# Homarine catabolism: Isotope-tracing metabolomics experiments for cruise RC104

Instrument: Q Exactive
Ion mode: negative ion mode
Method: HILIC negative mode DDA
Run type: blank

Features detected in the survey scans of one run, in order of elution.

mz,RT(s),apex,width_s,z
76.9967,1182,1.6e4,26,-
108.0442,1182,1.2e4,17,-
146.0543,1183,2.0e4,26,-
228.9332,1183,1.9e4,45,-
159.0302,1183,1.6e4,40,-
168.9602,1183,1.6e4,25,-
169.0511,1183,1.6e4,30,-
84.0442,1183,1.6e4,66,-
217.0724,1183,1.5e4,31,-
90.0085,1185,6.6e4,29,-
117.0194,1185,2.7e4,33,-
107.0367,1185,2.5e4,12,-
158.0462,1185,2.2e4,31,-
177.0409,1185,1.8e4,16,-
176.0569,1185,1.8e4,16,-
210.0777,1185,1.7e4,57,-
125.0708,1185,1.5e4,52,-
314.8808,1185,1.5e4,13,-
216.0762,1185,1.5e4,14,-
153.0295,1185,1.3e4,83,-
112.9980,1185,1.3e4,31,-
187.9300,1185,1.2e4,23,-
121.0282,1186,2.9e4,6,-
99.0551,1186,1.6e4,31,-
356.8938,1186,1.3e4,28,-
245.9135,1188,2.3e4,71,-
237.1239,1188,1.2e4,37,-
95.9789,1189,5.1e4,195,-
127.0501,1189,3.6e4,38,-
194.9693,1189,1.3e4,9,-
212.0255,1189,1.3e4,22,-
61.0205,1189,1.3e4,14,-
262.9119,1190,1.8e4,39,-
262.4135,1190,1.4e4,18,-
147.0552,1190,1.2e4,34,-
121.0282,1191,2.9e4,13,-
266.9201,1191,1.5e4,14,-
220.9159,1191,1.4e4,36,-
211.7864,1191,1.3e4,37,-
102.0548,1192,4.3e4,262,-
265.9096,1192,1.9e4,61,-
262.9013,1192,1.7e4,75,-
82.0479,1192,1.5e4,10,-
164.0568,1194,1.2e4,15,-
61.0167,1195,7.3e4,10,-
270.0655,1195,1.9e4,41,-
250.9219,1195,1.8e4,18,-
200.9531,1196,1.4e4,23,-
61.0163,1198,6.9e4,5,-
61.0360,1198,4.0e4,50,-
132.0192,1199,1.5e4,70,-
253.9023,1199,1.4e4,57,-
158.9554,1199,1.4e4,60,-
211.2781,1200,5.2e4,9,-
79.0288,1200,1.9e4,31,-
168.0405,1200,1.6e4,9,-
162.0299,1200,1.5e4,18,-
114.9850,1203,1.9e4,27,-
304.8865,1203,1.4e4,22,-
212.0166,1204,3.7e4,14,-
262.4135,1204,1.7e4,39,-
136.9783,1204,1.6e4,106,-
166.9514,1204,1.4e4,36,-
96.0442,1204,1.2e4,10,-
61.0171,1205,4.7e4,10,-
61.0033,1205,1.7e4,39,-
300.9237,1205,1.5e4,37,-
212.9274,1205,1.1e4,8,-
263.9116,1206,2.5e4,35,-
318.8863,1206,1.9e4,17,-
61.0023,1206,1.8e4,28,-
141.0003,1208,7.1e4,110,-
208.9492,1208,5.1e4,57,-
155.0452,1208,1.5e4,51,-
266.9204,1208,1.3e4,11,-
174.9735,1209,3.4e4,82,-
274.9091,1209,2.8e4,11,-
149.0540,1209,1.7e4,26,-
172.0507,1209,1.3e4,11,-
256.2361,1210,2.4e4,47,-
199.9376,1210,2.1e4,34,-
125.0708,1210,1.7e4,18,-
212.2382,1210,1.7e4,14,-
199.1696,1210,1.6e4,58,-
301.9246,1210,1.3e4,14,-
89.0231,1212,3.2e4,21,-
116.9583,1212,2.0e4,60,-
115.0289,1212,1.8e4,35,-
174.0776,1212,1.7e4,106,-
200.0570,1212,1.7e4,48,-
61.0261,1212,1.4e4,25,-
253.9242,1212,1.3e4,19,-
92.0129,1212,1.2e4,8,-
61.0365,1213,1.5e4,17,-
211.7867,1213,1.3e4,10,-
168.9601,1213,1.2e4,18,-
61.1149,1214,8.1e4,11,-
76.0027,1214,3.5e4,8,-
142.9621,1214,2.7e4,9,-
244.9250,1214,1.7e4,25,-
123.0301,1214,1.6e4,35,-
168.0405,1214,1.2e4,15,-
169.0509,1214,1.2e4,16,-
227.0573,1214,1.2e4,9,-
211.2791,1216,4.1e4,12,-
93.0000,1216,1.2e4,9,-
134.9856,1216,1.2e4,26,-
208.9492,1217,3.7e4,18,-
212.1330,1217,2.6e4,18,-
98.9478,1217,1.8e4,32,-
222.9143,1217,1.7e4,43,-
61.1150,1218,7.5e4,14,-
212.0170,1218,3.4e4,40,-
232.9238,1219,2.0e4,29,-
262.9013,1219,1.7e4,43,-
61.0206,1219,1.2e4,12,-
61.0169,1221,7.6e4,18,-
212.2359,1221,2.1e4,26,-
274.9446,1221,1.5e4,38,-
212.0250,1221,1.2e4,13,-
157.0103,1222,2.0e4,43,-
271.9005,1222,1.7e4,40,-
61.0024,1222,1.2e4,13,-
61.0166,1224,5.6e4,8,-
212.1310,1224,3.4e4,9,-
211.9118,1224,3.3e4,12,-
356.8939,1224,1.7e4,36,-
230.9543,1224,1.5e4,55,-
204.0883,1224,2.0e4,12,-
143.0353,1224,1.6e4,18,-
164.0650,1224,1.6e4,18,-
225.0889,1224,1.5e4,8,-
146.0462,1224,1.4e4,14,-
155.0451,1224,1.4e4,19,-
115.0136,1226,1.8e4,78,-
168.0769,1226,1.3e4,22,-
214.9331,1227,3.1e4,77,-
150.9584,1229,5.4e4,126,-
107.0367,1229,2.2e4,51,-
250.9219,1229,1.6e4,13,-
187.9300,1229,1.4e4,26,-
199.9564,1229,1.4e4,18,-
212.1229,1230,1.4e4,82,-
318.8861,1230,1.2e4,20,-
96.0441,1230,1.2e4,11,-
340.9164,1231,1.8e4,23,-
184.0066,1233,1.7e4,53,-
121.0283,1234,3.5e4,30,-
157.0107,1234,1.6e4,22,-
137.0538,1234,1.5e4,41,-
306.8996,1234,1.4e4,20,-
182.0564,1234,1.3e4,38,-
71.0125,1234,1.2e4,10,-
156.9385,1235,1.8e4,41,-
235.1210,1235,1.6e4,36,-
211.2791,1236,4.2e4,14,-
269.9018,1236,1.6e4,16,-
212.0258,1236,1.5e4,20,-
168.9602,1236,1.4e4,45,-
208.9491,1237,3.1e4,8,-
127.0501,1237,3.1e4,21,-
217.0724,1237,1.3e4,30,-
61.0171,1239,6.5e4,14,-
212.2383,1239,1.7e4,13,-
122.9664,1239,1.3e4,38,-
231.9676,1240,1.3e4,13,-
212.8744,1241,5.1e4,17,-
211.2789,1241,4.6e4,9,-
136.9390,1243,3.2e4,8,-
273.9251,1243,1.9e4,17,-
158.9554,1243,1.7e4,37,-
131.9968,1243,1.2e4,9,-
256.8902,1243,1.2e4,13,-
208.9492,1244,3.6e4,20,-
61.0362,1244,2.5e4,32,-
99.0551,1244,1.9e4,54,-
232.0834,1244,1.7e4,22,-
119.0351,1244,1.7e4,36,-
165.0184,1244,1.2e4,28,-
123.0664,1244,1.2e4,10,-
211.9118,1245,4.4e4,6,-
114.0548,1245,1.8e4,10,-
300.9237,1245,1.4e4,16,-
112.0504,1245,1.3e4,15,-
198.9554,1246,4.6e4,274,-
232.9644,1246,1.8e4,56,-
290.9224,1246,1.3e4,16,-
169.0510,1246,1.2e4,27,-
143.0352,1246,1.2e4,9,-
121.0588,1247,1.6e4,24,-
136.0141,1247,1.2e4,14,-
172.0507,1249,1.3e4,6,-
207.0884,1249,1.3e4,9,-
253.9021,1249,1.2e4,14,-
237.1240,1249,1.1e4,27,-
202.0728,1250,4.1e4,42,-
210.0776,1250,2.2e4,11,-
158.0714,1250,1.6e4,24,-
340.9161,1250,1.4e4,29,-
258.9107,1250,1.4e4,29,-
